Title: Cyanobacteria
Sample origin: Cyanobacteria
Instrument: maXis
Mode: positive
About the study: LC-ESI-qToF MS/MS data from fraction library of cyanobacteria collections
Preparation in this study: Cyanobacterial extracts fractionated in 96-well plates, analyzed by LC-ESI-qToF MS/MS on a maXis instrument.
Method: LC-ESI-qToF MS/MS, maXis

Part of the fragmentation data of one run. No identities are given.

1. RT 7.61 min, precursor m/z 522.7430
strong (>30%): 167.9991 200.9802 231.1109 238.9346 270.3152 300.1877 321.8629 341.1811 386.2702 402.8408 438.2915 456.2671 484.8187 492.8955 507.2355 518.3281

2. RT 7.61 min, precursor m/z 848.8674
strong (>30%): 133.0939 158.9637 194.1233 217.1160 240.0555 311.9316 319.1593 362.9369 441.8953 447.7940 482.7355 556.1245 576.9233 685.1230 760.7700 807.9971 826.2655 844.5819

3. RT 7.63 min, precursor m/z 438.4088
strong (>30%): 165.0772 183.1122 223.1411 297.2339 329.1847 330.2300 353.7575 362.2164 375.8189 401.7714 415.0605 418.3870 419.1728 427.7958 428.8087 434.3890 435.8209 436.2844

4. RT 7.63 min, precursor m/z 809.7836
strong (>30%): 136.9619 158.9637 226.9497 260.2003 301.1296 353.1815 426.7799 490.2709 576.1830 587.9050 605.9004 714.2899 727.1683 732.4897 740.8711 800.8081 806.5502 807.4263

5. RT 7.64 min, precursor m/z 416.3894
strong (>30%): 149.1362 203.1468 216.0941 278.7263 308.2074 330.8308 340.2814 350.1778 353.3011 396.9523 397.2854 413.3234 414.2942

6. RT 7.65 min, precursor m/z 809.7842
strong (>30%): 200.9552 226.9543 288.9299 439.8598 561.3223 593.2196 621.8038 637.4352 699.1683 711.7935 719.3674 721.6693 731.7422 749.4426 789.6882 803.1135 805.6116 806.6086

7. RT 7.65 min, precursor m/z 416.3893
strong (>30%): 133.0839 166.0932 172.0388 176.0206 178.1095 232.1287 254.1477 277.0881 288.9130 307.1642 307.6736 333.8600 363.4334 368.8817 385.7118 413.2590 414.2535 414.3397

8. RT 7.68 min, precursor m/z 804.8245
strong (>30%): 133.0863 158.9718 184.0645 211.1078 228.9572 304.1594 326.1907 374.3096 430.1462 515.3306 584.3135 707.7612 718.2381 735.4996 759.7305 777.5812 787.6094 801.4246

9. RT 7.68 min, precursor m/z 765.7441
strong (>30%): 135.0041 158.0174 226.9501 289.9494 294.7121 297.0942 362.9223 430.9119 443.8382 452.1090 486.2366 492.8885 522.6105 674.2737 686.3969 698.2599 735.4246 744.5530

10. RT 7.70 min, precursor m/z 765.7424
strong (>30%): 133.0831 262.2565 265.9686 288.9153 300.9793 312.9110 415.2734 446.9295 492.8938 510.6991 556.9166 560.7118 566.8818 602.3286 699.3184 737.8938 761.5791 763.9330

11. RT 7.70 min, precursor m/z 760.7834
strong (>30%): 113.1378 133.0946 177.1135 226.9470 288.9243 334.0213 489.9122 492.9159 505.1164 533.7642 615.7877 646.8258 648.9427 653.7872 691.4519 743.5440 757.2112 757.4612

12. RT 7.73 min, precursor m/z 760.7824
strong (>30%): 133.0861 158.9629 263.1823 283.9810 291.9355 327.9487 407.1798 440.8890 461.2176 615.3586 681.3254 708.9014 709.9241 742.2516 743.5391 744.5596 745.5443 758.3948

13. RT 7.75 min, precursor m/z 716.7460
strong (>30%): 175.0935 285.2870 307.8951 322.8904 328.0954 333.2730 430.9125 441.9427 446.8839 494.8091 497.0290 533.1032 646.7963 649.9121 659.6927 699.5221 714.2838 714.4434

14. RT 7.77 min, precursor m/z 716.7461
strong (>30%): 134.0216 177.1118 226.9465 263.9871 265.1638 293.2089 298.1698 309.1955 330.9382 447.9005 461.2526 501.9342 515.8437 538.3123 576.4500 699.5247 700.5291 714.4653

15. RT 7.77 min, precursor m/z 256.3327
strong (>30%): 130.1208 189.0958 234.1048

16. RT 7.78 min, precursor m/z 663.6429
strong (>30%): 142.9437 281.0952 285.2704 301.1491 307.8605 401.2521 407.8835 463.3145 489.7857 497.8904 507.2350 521.2671 528.8491 561.7596 623.3865 661.3499 661.4443 661.5342

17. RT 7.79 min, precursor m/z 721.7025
strong (>30%): 135.0903 140.0822 204.9789 226.9526 330.2873 408.7441 555.6977 586.3188 591.9596 596.1836 598.6444 647.2559 686.5931 690.4827 701.5242 717.5566 718.5634 719.3970

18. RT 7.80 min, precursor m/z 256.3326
strong (>30%): 110.0965 143.9566 155.1450 158.1558 178.1692 189.0932 195.1381 213.2157 218.1540

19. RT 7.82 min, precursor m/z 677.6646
strong (>30%): 131.0759 220.2072 280.2055 322.7660 435.9243 474.8596 475.7922 496.9457 561.5385 601.3641 610.3460 615.9379 647.7442 648.4179 659.4805 671.9026 674.5233 675.3326

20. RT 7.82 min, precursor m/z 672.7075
strong (>30%): 133.0855 177.1138 197.2190 249.1751 372.2280 655.4972 656.5054
medium (5-30%): 184.0816 208.0613 242.1089 262.9183 265.1686 309.1914 430.2350 489.3151 573.3829 581.7606 669.4138

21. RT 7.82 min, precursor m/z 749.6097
strong (>30%): 677.4854 678.4845 709.3753
medium (5-30%): 256.1009 309.1783 348.8379 367.8914 409.3358 424.8989 427.1083 496.3825 501.1861 601.3743 613.3433 641.8884 681.4778 746.4335 746.4716

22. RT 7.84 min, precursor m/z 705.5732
strong (>30%): 226.9484 352.2469 585.4254 686.5106 703.3630
medium (5-30%): 97.1013 158.9653 204.0885 309.1927 430.9126 547.3536 586.4276 599.4244 601.8382 634.7258 646.0598 702.5612 703.4470

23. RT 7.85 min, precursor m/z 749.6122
strong (>30%): 214.1002 216.9247 239.1487 257.1339 327.9271 356.9265 401.9388 475.2288 521.2001 594.5969 616.3732 673.1521 678.4816 696.5881 705.9141 709.3654 710.4000 713.9990

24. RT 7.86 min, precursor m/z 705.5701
strong (>30%): 107.9650 190.9888 218.9191 226.9519 227.2397 288.9324 313.2856 323.2062 331.1852 439.9221 451.1605 455.2608 550.9620 633.4633 635.4492 700.2954 703.3527 703.4476

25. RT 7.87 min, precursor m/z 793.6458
strong (>30%): 55.9039 139.0717 156.0984 242.9241 260.9254 284.3511 331.1743 344.9325 360.9865 478.1916 525.2325 586.7872 638.7173 644.8619 662.4421 691.4880 704.8838 753.2996

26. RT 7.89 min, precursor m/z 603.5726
strong (>30%): 107.9671 158.9652 176.0669 204.0913 226.9428 324.9253 329.1965 338.1847 370.9396 375.2016 435.6879 475.3023 559.2405 569.8110 574.3903 582.3900 601.4915 601.7501

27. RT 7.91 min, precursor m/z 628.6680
strong (>30%): 611.4703
medium (5-30%): 133.0859 177.1111 221.1384 241.2490 266.1696 277.2392 285.2876 286.1553 288.9178 329.3040 352.3436 353.2218 371.2306 447.3139 523.4049 612.4695 613.4745

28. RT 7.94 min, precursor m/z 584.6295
strong (>30%): 371.2226 567.4474 568.4449
medium (5-30%): 133.0859 220.9313 221.1354 243.1256 285.2762 286.2867 309.1925 315.2995 329.2542 382.8285 450.8052 466.3782 523.4097 569.4547 582.4570

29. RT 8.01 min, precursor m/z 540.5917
strong (>30%): 498.4771 523.4199
medium (5-30%): 133.0839 135.1015 221.9556 231.0676 244.9780 265.1718 285.2787 306.2848 327.2057 327.9483 328.2114 405.8972 407.8919 480.4692 524.4219 525.4244

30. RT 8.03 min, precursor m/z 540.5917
strong (>30%): 327.1980 523.4210
medium (5-30%): 117.0920 133.0835 133.1042 177.1110 197.9666 221.1424 226.9635 327.2567 329.2105 336.9231 337.9501 435.3634 496.8301 498.4857 524.4196 537.6064

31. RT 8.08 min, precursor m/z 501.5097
strong (>30%): 226.9509 439.2079
medium (5-30%): 133.0812 147.9951 158.9618 219.0895 244.1720 362.9332 368.8956 379.3712 401.4756 432.1147 432.8098 436.2980 452.2931 452.8179 464.7421 483.3562

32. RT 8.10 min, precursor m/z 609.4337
strong (>30%): 214.1785 340.1558 462.1935 475.2194 477.2323 485.2405 487.2266 499.2078 503.2495 536.2604 549.2448 550.2557 551.2537 559.2407 578.2433 581.2663 587.5192 607.3924

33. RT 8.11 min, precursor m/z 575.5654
strong (>30%): 135.0071 173.0750 184.8862 257.0666 304.8970 306.9851 515.3832 562.3685 573.3984
medium (5-30%): 226.9485 247.1972 521.7173 573.3312

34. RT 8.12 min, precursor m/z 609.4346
strong (>30%): 476.2314 477.2249 478.2317 485.2357 503.2493 504.2530 515.2537 519.2512 531.2360 532.2420 535.2371 549.2567 550.2633 551.2655 559.2371 560.2361 591.2611 592.2689

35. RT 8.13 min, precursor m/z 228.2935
strong (>30%): 69.0096 90.9741 100.9323 105.9362 125.1402 128.9554 145.9272 158.9654 159.0632 175.0494 186.9538 209.1767 210.2371 211.2391
medium (5-30%): 219.1467

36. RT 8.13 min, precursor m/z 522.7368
strong (>30%): 183.0602 195.1135 223.1701 238.9034 253.1677 270.3142 283.1882 288.9224 293.1235 406.8004 427.8331 456.7439 465.3782 478.0352 509.4031 519.4259 519.8354 521.1686

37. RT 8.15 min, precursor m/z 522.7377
strong (>30%): 133.0872 149.1013 203.1006 211.1236 270.3182 312.2090 317.0015 321.1741 326.2288 327.2034 327.9560 387.0488 426.7677 434.2441 482.5875 506.8330 517.8533 519.3510

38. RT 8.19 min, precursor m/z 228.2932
strong (>30%): 62.9992 95.0882 128.9523 142.9580 143.9326 145.9288 146.9585 147.0815 155.0855 161.9668 163.9377 169.0414 186.9596 190.0409 216.9624 226.1368

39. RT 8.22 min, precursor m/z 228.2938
strong (>30%): 109.1026 113.9669 145.9289 162.9682 163.9396 168.1059 186.9535 210.2217
medium (5-30%): 114.9546 128.9503 197.0518

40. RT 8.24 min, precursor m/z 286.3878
strong (>30%): 95.0823 112.1180 127.0701 163.0725 168.1525 220.9342 228.2268 231.1699 243.2304 284.2964 284.3304

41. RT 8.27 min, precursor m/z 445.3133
strong (>30%): 174.0577 233.1831 273.1787 311.0067 311.2840 352.3130 358.3515 361.2387 364.9504 405.2753 409.2626 427.7080 442.3000 442.3779 443.3292

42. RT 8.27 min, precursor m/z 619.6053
strong (>30%): 174.0315 175.1198 226.9482 242.2354 263.9836 286.1715 335.0334 381.1593 425.8378 450.1622 477.9247 487.0457 510.7808 526.7322 555.2841 576.0578 617.3400 617.4352

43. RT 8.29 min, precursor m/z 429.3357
strong (>30%): 226.9502 427.3020
medium (5-30%): 107.0857 119.0827 143.0244 269.1486 311.2938 339.0844 340.1661 368.9791 395.4300 397.2403 413.1721 415.2602 426.2566 426.9676 427.2431 427.4158

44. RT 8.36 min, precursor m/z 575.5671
strong (>30%): 120.9817 265.9663 274.9778 305.9054 344.9025 376.3314 381.1795 385.2185 404.2953 438.2913 494.9832 505.2433 515.4782 571.7642 573.3337 573.3869 573.4379 573.8309

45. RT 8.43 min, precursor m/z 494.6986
strong (>30%): 119.0891 175.8102 242.2723 270.3192 288.9192 292.9597 294.9317 309.1880 349.3276 350.1797 356.9017 371.1951 445.1732 455.2801 456.3038 469.3893 482.8477 491.2566

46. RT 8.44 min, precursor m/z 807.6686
strong (>30%): 126.9489 194.9237 226.9495 249.1713 425.2382 447.3673 498.8178 553.2673 554.2759 581.1927 670.4110 671.6480 688.4955 706.5051 709.1556 741.3465 744.6928 760.2588

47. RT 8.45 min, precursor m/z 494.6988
strong (>30%): 107.0486 122.1044 208.1353 215.1312 226.9471 242.2943 289.1105 321.1264 360.9472 362.9272 424.8984 449.7988 452.2581 452.8058 453.8081 459.2497 459.7530 463.2600

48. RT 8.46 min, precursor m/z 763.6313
strong (>30%): 181.0271 184.0795 231.0790 284.9138 288.9244 330.2683 337.1780 409.1978 414.1269 416.2188 425.8949 436.9872 472.9135 477.0721 553.2658 603.2570 645.4909 678.6533

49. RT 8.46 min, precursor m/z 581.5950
strong (>30%): 135.0807 142.9339 158.9621 170.9582 209.0607 226.9509 256.9606 311.2189 322.3469 384.2768 402.9111 404.9305 446.8035 452.0297 459.1730 499.4045 510.4521 579.3522

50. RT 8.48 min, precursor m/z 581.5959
strong (>30%): 158.0631 165.0507 176.0666 221.9347 226.9587 236.0879 253.2145 293.2045 311.0070 333.1899 341.2169 446.1444 500.4154 503.2011 525.8746 548.2508 549.2529 563.4377

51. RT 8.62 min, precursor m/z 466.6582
strong (>30%): 226.9552 232.1341 235.0962 242.2819 287.1465 310.1596 311.0748 317.2358 380.3496 381.1223 383.9709 393.9299 402.3305 433.5193 437.2309 463.8047 464.2119 464.5291

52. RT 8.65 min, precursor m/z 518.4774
strong (>30%): 155.9768 163.1165 226.9512 227.9544 256.2289 270.3165 297.2371 315.0034 339.1776 379.1708 412.3333 503.3412 507.1068 507.8554 515.3527 515.7867 515.8862 516.3472

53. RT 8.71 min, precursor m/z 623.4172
strong (>30%): 487.2102 491.2062 492.2526 501.2193 502.2330 519.2356 536.2383 537.2482 605.2348 620.4414 621.4242
medium (5-30%): 432.2639 433.2437 475.2543 486.1953 520.2565 579.2634 619.4340

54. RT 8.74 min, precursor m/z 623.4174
strong (>30%): 477.2366 491.2061 492.2061 501.2267 502.2344 519.2325 536.2404 537.2409 564.2197 620.4387
medium (5-30%): 236.2438 262.2539 419.8810 462.2359 492.2526 538.2588 563.2211 619.3245

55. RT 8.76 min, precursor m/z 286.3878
strong (>30%): 107.0796 111.1154 113.0576 131.0689 134.0814 148.9769 171.1250 197.0241 197.0883 215.0498 220.9345 225.2190 226.9093 229.1085 231.1005 265.2492 284.2966 284.3335

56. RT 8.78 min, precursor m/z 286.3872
strong (>30%): 150.0886 183.1374 186.1899 218.0975 220.9326 231.2121 244.2459 253.2171 257.0626 269.2365 269.3015 284.2958 284.3317

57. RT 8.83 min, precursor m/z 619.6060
strong (>30%): 400.2041 475.2532 475.7782 476.2197 485.2395 486.2061 487.2037 503.2387 515.2362 515.4906 516.2543 531.2407 533.2570 549.2452 550.2531 559.2197 605.2789 617.9628

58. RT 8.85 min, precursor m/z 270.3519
strong (>30%): 109.1008 110.1048 128.0727 140.1105 156.1454 163.9175 206.7546 221.8578 223.1192 227.1135 228.2303 231.9815 244.8628

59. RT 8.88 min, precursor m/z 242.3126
strong (>30%): 117.9610 127.0728 163.9559 177.0901 179.1081 226.1372

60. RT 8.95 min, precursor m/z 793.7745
strong (>30%): 135.0005 200.9515 259.1227 323.0421 376.0699 410.8398 446.1669 504.9374 514.8970 662.0947 665.2574 695.3084 719.2999 721.8047 757.2377 791.5478 791.7493 792.0741

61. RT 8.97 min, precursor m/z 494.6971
strong (>30%): 189.1513 226.9508 227.9636 242.2831 254.7185 268.2956 269.2774 288.9234 342.3108 400.3974 406.2755 411.7884 425.1833 430.9113 463.2888 489.7878 492.3416 492.5426

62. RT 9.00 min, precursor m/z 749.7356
strong (>30%): 709.3817 710.3898 711.3781 712.3778 746.5839
medium (5-30%): 158.9632 193.9983 226.9537 310.9172 522.6288 575.2114 619.4464 702.3680 704.2253 709.4366 733.5115 733.5492 738.2937

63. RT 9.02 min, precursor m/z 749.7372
strong (>30%): 226.9486 695.3339 709.3845 710.3809 711.3782
medium (5-30%): 227.9609 261.1931 311.1947 439.1308 453.9852 482.3573 526.3063 553.3295 610.9535 616.8101 683.4429 712.4086 723.5016

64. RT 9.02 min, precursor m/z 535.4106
strong (>30%): 119.0835 226.9454 396.8345 419.1945 420.2162 435.2512 436.2643 447.2081 477.2320 506.6195 507.2668 508.2481 515.2772 532.3214 532.3864 533.2427 533.3008 533.4458

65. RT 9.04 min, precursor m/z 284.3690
strong (>30%): 85.0818 102.0902 105.0681 123.1168 130.1194 154.0377 172.0567 177.1148 180.9886 198.8676 200.1970 202.8917 214.2080 225.7615 228.2347 236.9738 260.0789 268.2962

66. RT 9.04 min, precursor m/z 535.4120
strong (>30%): 433.2027 435.2517 436.2441 447.2186 454.6900 463.2843 478.2373 507.2773 508.2717 511.0232 519.2648 533.3142
medium (5-30%): 362.9301 448.2214 493.2563 506.2352 532.2947 532.3932

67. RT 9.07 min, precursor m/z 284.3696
strong (>30%): 58.9604 108.0876 116.1126 117.0902 122.0792 124.0525 130.1194 142.9567 186.1863 189.1847 200.1914 203.0591 209.9496 216.9259 218.1114 219.9931 268.3139 282.2852

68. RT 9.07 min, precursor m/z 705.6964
strong (>30%): 125.1541 133.0821 161.0122 298.8768 327.2698 362.9279 364.9306 374.2292 430.9035 440.3584 493.9329 500.9577 510.7536 539.2723 568.8361 569.3725 636.2590 667.4206

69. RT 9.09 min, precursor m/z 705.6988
strong (>30%): 134.0987 147.1237 158.9687 158.9862 215.1420 226.9513 282.2795 299.9993 331.2123 362.9166 425.2792 430.9190 452.2075 537.3705 561.8394 617.3700 637.0273 702.4639

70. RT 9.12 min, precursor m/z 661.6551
strong (>30%): 256.9661 314.2458 381.2828 386.8666 396.2092 424.9055 441.9756 456.8542 461.2686 487.2692 546.9648 553.2976 567.8967 609.5045 631.4648 657.4819 658.3527 659.4703

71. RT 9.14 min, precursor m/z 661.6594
strong (>30%): 147.0825 200.9492 210.1599 264.9238 265.1571 276.9128 370.2557 381.0766 456.8144 459.9019 463.2618 549.8580 584.2908 614.0317 624.2502 643.5084 659.2479 659.3729

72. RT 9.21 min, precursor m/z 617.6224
strong (>30%): 133.0845 188.0753 191.1466 213.0720 213.9355 268.9618 298.8838 301.1170 315.0671 362.9235 416.2635 467.4001 483.1716 547.8776 561.4905 593.4025 614.3417 615.6903

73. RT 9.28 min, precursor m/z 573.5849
strong (>30%): 158.9608 193.1113 212.0882 225.1548 254.0842 335.2870 439.2561 444.8702 459.7395 502.2314 507.3365 527.9831 540.8759 554.4348 565.7643 569.3099 570.3148 571.3181

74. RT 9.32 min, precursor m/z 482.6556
strong (>30%): 132.9860 177.1311 196.1751 226.2537 232.1354 254.2822 255.2842 258.2809 259.2816 282.3109 324.3690 326.8601 335.1861 345.9074 413.2614 431.7504 464.5179 465.5185
